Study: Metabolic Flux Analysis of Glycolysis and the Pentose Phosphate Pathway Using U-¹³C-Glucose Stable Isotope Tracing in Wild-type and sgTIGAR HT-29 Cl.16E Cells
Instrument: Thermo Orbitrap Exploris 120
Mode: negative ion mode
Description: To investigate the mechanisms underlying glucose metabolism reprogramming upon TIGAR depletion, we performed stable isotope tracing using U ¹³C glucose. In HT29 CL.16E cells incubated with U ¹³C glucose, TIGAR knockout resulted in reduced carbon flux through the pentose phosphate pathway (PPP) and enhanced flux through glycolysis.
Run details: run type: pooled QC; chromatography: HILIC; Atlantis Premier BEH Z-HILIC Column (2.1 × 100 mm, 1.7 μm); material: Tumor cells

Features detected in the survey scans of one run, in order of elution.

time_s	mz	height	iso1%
275	559.122	5.3e4	-
275	581.103	5.0e4	-
275	922.060	4.9e4	-
275	723.127	4.8e4	-
275	780.037	4.7e4	-
275	499.101	4.4e4	-
275	805.130	3.9e4	-
275	663.106	3.8e4	-
275	1004.064	3.6e4	-
275	851.988	3.6e4	-
275	911.095	3.5e4	-
275	477.119	3.2e4	-
275	735.057	2.8e4	-
275	993.096	2.8e4	-
276	577.059	2.1e5	16
276	743.044	1.4e5	21
276	683.023	1.3e5	19
276	825.047	1.2e5	22
276	659.062	1.2e5	20
276	719.083	1.1e5	23
276	765.027	1.1e5	26
276	907.049	7.9e4	35
276	601.020	6.8e4	20
276	661.041	6.5e4	-
276	535.049	4.6e4	-
276	829.092	4.5e4	-
276	929.033	4.3e4	38
276	759.019	4.2e4	-
276	801.086	4.1e4	49
276	841.020	4.0e4	-
276	698.998	3.8e4	-
276	593.034	3.7e4	-
276	617.053	3.2e4	-
276	1023.980	3.1e4	-
276	653.055	2.9e4	-
276	847.029	8.9e4	25
276	989.053	5.4e4	35
276	794.003	4.4e4	-
276	781.000	4.0e4	-
276	923.021	3.2e4	-
276	863.003	3.0e4	-
276	859.973	2.8e4	-
277	715.038	1.6e5	-
277	821.002	2.7e5	23
277	903.005	1.8e5	27
277	509.022	1.3e5	16
277	696.989	1.2e5	18
277	836.977	1.1e5	25
277	985.008	8.2e4	31
277	844.963	7.1e4	26
277	860.995	7.0e4	23
277	712.964	6.4e4	19
277	950.928	3.6e4	-
277	860.937	3.3e4	44
277	770.949	3.3e4	-
277	884.956	3.1e4	51
277	528.067	2.8e4	-
278	492.990	2.1e5	13
278	672.971	1.8e5	18
278	754.974	1.6e5	20
278	590.967	1.1e5	16
278	614.986	1.1e5	15
278	427.018	9.9e4	12
278	778.992	9.9e4	25
278	649.009	8.5e4	-
278	918.978	8.3e4	32
278	591.026	7.9e4	18
278	926.967	7.3e4	27
278	762.960	7.2e4	18
278	567.006	6.9e4	20
278	1008.969	6.6e4	30
278	680.958	6.3e4	-
278	532.982	5.6e4	17
278	447.035	5.1e4	30
278	794.967	5.0e4	29
278	422.053	4.7e4	-
278	630.960	4.4e4	-
278	586.060	4.4e4	-
278	942.940	4.1e4	29
278	504.056	3.8e4	-
278	876.968	3.8e4	-
278	1024.941	3.5e4	34
278	731.012	3.3e4	-
278	878.966	3.3e4	-
278	717.005	3.2e4	-
278	485.003	3.2e4	-
278	1032.931	3.1e4	44
278	778.935	3.1e4	-
278	966.959	3.0e4	-
278	608.990	2.9e4	-
278	688.946	2.9e4	-
278	632.951	6.0e4	-
278	1000.980	4.2e4	40
278	508.964	3.4e4	-
280	645.014	2.6e5	17
280	832.095	2.4e5	25
280	750.978	2.0e5	20
280	832.982	1.9e5	23
280	668.975	1.8e5	17
280	914.098	1.8e5	26
280	914.984	1.3e5	21
280	727.017	9.8e4	22
280	996.102	8.8e4	29
280	848.955	7.7e4	-
280	848.069	7.0e4	-
280	766.952	7.0e4	-
280	996.988	6.2e4	-
280	930.958	5.7e4	-
280	684.949	5.5e4	-
280	930.072	5.5e4	23
280	936.080	4.4e4	-
280	766.066	4.2e4	-
280	690.956	3.9e4	-
280	854.078	3.8e4	-
280	1020.063	3.6e4	-
280	1012.959	3.5e4	-
280	460.979	3.5e4	-
280	542.983	3.4e4	-
280	602.946	3.1e4	-
280	808.055	2.9e4	-
280	644.129	2.2e5	19
280	750.093	1.5e5	23
280	726.132	1.2e5	26
280	502.990	1.1e5	-
280	586.972	1.0e5	16
280	420.987	8.8e4	-
280	660.988	6.2e4	19
280	668.090	6.0e4	22
280	578.985	5.7e4	-
280	1008.082	5.6e4	-
280	584.993	5.6e4	-
280	496.982	5.0e4	-
280	578.100	4.4e4	-
280	1029.178	3.7e4	-
280	504.969	3.6e4	-
281	901.231	2.7e5	32
281	562.126	2.5e5	21
281	738.111	2.4e5	20
281	1007.195	2.4e5	33
281	925.192	1.7e5	29
281	983.234	1.4e5	33
281	820.114	1.3e5	25
281	843.189	9.0e4	31
281	841.209	8.3e4	27
281	1023.167	6.4e4	30
281	926.077	5.4e4	-
281	411.165	5.2e4	-
281	917.204	5.0e4	36
281	678.089	4.8e4	-
281	902.115	4.8e4	-
281	472.241	4.6e4	22
281	754.084	4.5e4	-
281	402.164	4.2e4	-
281	596.973	4.1e4	-
281	947.175	3.9e4	-
281	760.092	3.8e4	-
281	660.103	3.6e4	-
281	844.075	3.6e4	-
281	941.165	3.5e4	-
281	438.998	3.5e4	-
281	923.213	3.3e4	-
281	836.087	3.0e4	-
281	822.198	3.0e4	-
281	504.263	3.0e4	-
281	999.207	2.9e4	-
281	480.123	2.1e5	15
281	574.105	1.9e5	16
281	852.303	1.6e5	32
281	831.207	1.4e5	22
281	934.306	1.3e5	31
281	532.094	1.3e5	13
281	677.204	1.3e5	23
281	913.209	1.1e5	33
281	595.202	1.1e5	24
281	759.207	1.0e5	30
281	806.132	8.7e4	33
281	770.300	8.3e4	-
281	995.214	8.3e4	-
281	753.199	8.3e4	28
281	428.109	7.4e4	-
281	1016.309	7.4e4	42
281	707.194	7.2e4	-
281	835.201	6.4e4	-
281	410.098	6.0e4	-
281	740.200	5.6e4	-
281	713.181	5.5e4	-
281	671.196	5.5e4	-
281	450.091	5.2e4	-
281	614.097	5.1e4	-
281	524.128	4.9e4	-
281	499.183	4.7e4	-
281	789.197	4.6e4	-
281	596.086	4.5e4	-
281	450.978	4.4e4	-
281	672.082	4.4e4	-
281	492.102	4.2e4	-
281	795.183	4.1e4	-
281	442.230	3.6e4	-
281	460.167	3.5e4	-
281	853.192	3.1e4	-
281	1018.287	3.1e4	58
281	888.281	3.0e4	-
281	1010.300	3.0e4	-
281	833.298	2.9e4	-
281	871.199	2.9e4	-
281	970.284	2.9e4	-
282	553.130	1.0e5	42
282	408.162	1.0e5	16
282	770.199	8.4e4	44
282	780.267	4.8e4	-
282	862.270	4.1e4	-
282	524.050	4.1e4	-
282	606.053	3.8e4	-
282	944.271	3.1e4	-
282	687.171	3.1e4	-
282	688.056	2.9e4	-
282	823.048	2.9e4	-
282	850.165	2.0e5	38
282	782.246	1.7e5	30
282	864.249	1.0e5	30
282	701.129	7.6e4	-
282	700.244	7.5e4	-
282	946.252	6.5e4	-
282	783.131	5.8e4	-
282	957.346	5.5e4	-
282	970.214	4.4e4	-
282	801.066	4.3e4	36
282	722.225	4.2e4	-
282	865.133	3.6e4	-
282	886.231	3.3e4	-
282	804.228	3.3e4	-
282	1028.253	3.2e4	-
282	792.180	3.2e4	33
282	619.126	2.9e4	-
283	526.029	1.4e5	18
283	608.033	1.2e5	-
283	607.148	1.2e5	17
283	444.026	9.7e4	-
283	689.150	8.7e4	24
283	435.570	8.1e4	39
283	690.036	7.7e4	20
283	402.016	6.6e4	-
283	877.117	6.5e4	25
283	827.268	5.6e4	-
283	771.153	5.4e4	-
283	795.114	5.4e4	-
283	525.145	4.3e4	-
283	548.012	3.7e4	-
283	959.120	3.5e4	34
283	795.999	3.4e4	-
283	893.091	2.9e4	-
283	571.051	1.1e5	-
283	653.054	1.0e5	-
283	872.146	7.5e4	28
283	652.169	7.4e4	-
283	735.057	6.9e4	-
283	496.178	6.6e4	25
283	922.138	6.4e4	28
283	487.178	5.9e4	-
283	734.172	5.7e4	-
283	840.135	4.8e4	-
283	816.173	4.6e4	-
283	967.159	4.4e4	-
283	1004.142	4.4e4	-
283	489.048	4.1e4	-
283	713.997	3.8e4	-
283	473.162	3.2e4	-
283	878.003	2.9e4	-
284	477.069	1.7e5	13
284	559.072	1.5e5	18
284	395.066	1.1e5	12
284	604.094	9.9e4	-
284	522.090	9.5e4	-
284	686.097	8.8e4	25
284	768.099	6.4e4	-
284	440.088	5.4e4	-
284	894.131	4.9e4	44
284	499.052	4.5e4	-
284	731.118	3.8e4	-
284	837.081	3.8e4	-
284	919.085	3.6e4	-
284	649.115	3.5e4	-
284	710.058	3.2e4	-
284	808.034	3.0e4	-
284	404.104	1.4e5	17
284	723.078	9.0e4	24
284	829.042	8.3e4	22
284	792.061	8.1e4	-
284	665.036	7.7e4	19
284	581.055	6.3e4	-
284	874.063	5.5e4	-
284	663.057	3.9e4	-
284	956.068	3.8e4	-
284	657.049	3.4e4	-
284	687.018	3.2e4	-
284	417.048	3.1e4	-
285	432.048	1.9e5	13
285	596.054	1.6e5	16
285	514.051	1.5e5	17
285	678.057	1.1e5	19
285	747.039	1.1e5	20
285	536.032	7.6e4	12
285	454.029	6.8e4	-
285	570.215	5.7e4	23
285	763.012	5.3e4	-
285	911.046	5.0e4	32
285	456.009	4.2e4	-
285	845.022	3.6e4	-
285	993.051	3.5e4	-
285	769.021	3.4e4	-
285	851.026	3.0e4	-
285	702.018	1.3e5	21
285	620.015	1.1e5	19
285	784.021	1.0e5	25
285	497.149	9.4e4	18
285	717.991	6.4e4	-
285	799.995	4.9e4	32
285	475.167	4.8e4	19
285	538.012	4.5e4	28
285	618.035	4.4e4	-
285	641.997	4.1e4	24
285	694.030	3.8e4	-
285	635.987	3.8e4	-
285	612.027	3.5e4	-
285	806.004	3.3e4	-
285	760.060	3.2e4	33
285	661.155	2.9e4	-
285	451.122	1.4e5	20
285	724.001	4.5e4	-
285	435.123	3.9e4	-
286	866.024	6.1e4	27
286	948.028	4.7e4	25
286	881.998	3.6e4	-
287	393.076	5.9e4	-
287	456.048	3.4e4	-
287	538.051	3.4e4	-
287	415.021	3.3e4	-
287	408.162	9.5e4	-
288	551.032	2.3e5	16
288	715.039	6.5e4	-
288	591.025	5.5e4	-
288	876.969	4.3e4	-
288	574.994	2.8e5	-
288	739.000	2.6e5	17
288	633.035	1.9e5	-
288	492.990	1.8e5	-
288	821.003	1.7e5	20
288	903.006	1.2e5	23
288	754.975	1.1e5	24
288	614.986	1.1e5	-
288	509.022	1.1e5	14
288	696.989	1.0e5	20
288	778.992	8.9e4	18
288	926.968	8.8e4	27
288	836.979	8.8e4	25
288	844.964	7.5e4	17
288	918.981	7.3e4	30
288	762.961	7.3e4	23
288	1008.969	7.2e4	27
288	532.983	6.9e4	15
288	712.963	6.6e4	-
288	860.995	6.3e4	20
288	985.009	6.2e4	34
288	942.940	5.4e4	35
288	860.937	5.1e4	20
288	1024.942	5.0e4	40
288	794.966	4.9e4	-
288	950.928	4.3e4	36
288	1000.984	4.3e4	35
288	696.933	3.9e4	-
288	598.955	3.8e4	-
288	770.952	3.7e4	-
288	852.955	3.6e4	-
288	688.947	3.4e4	-
288	802.953	3.4e4	44
288	884.956	3.2e4	30
288	1032.931	3.1e4	35
288	868.925	3.0e4	-
288	673.975	2.9e4	-
288	427.018	9.4e4	-
288	680.958	7.2e4	19
288	445.131	5.8e4	-
288	567.006	5.4e4	-
288	778.935	4.1e4	-
288	966.903	2.9e4	-
289	673.231	1.1e5	30
290	544.188	4.2e4	25
292	466.092	4.4e4	-
292	548.096	3.7e4	-
292	630.098	3.4e4	-
293	469.029	2.2e5	15
293	634.038	4.2e4	-
293	526.988	3.0e4	-
294	672.972	1.5e5	-
294	836.150	1.0e5	29
294	508.964	4.4e4	-
294	756.184	4.0e4	31
294	880.114	3.1e4	31
294	428.562	2.9e4	32
294	858.132	4.7e4	33
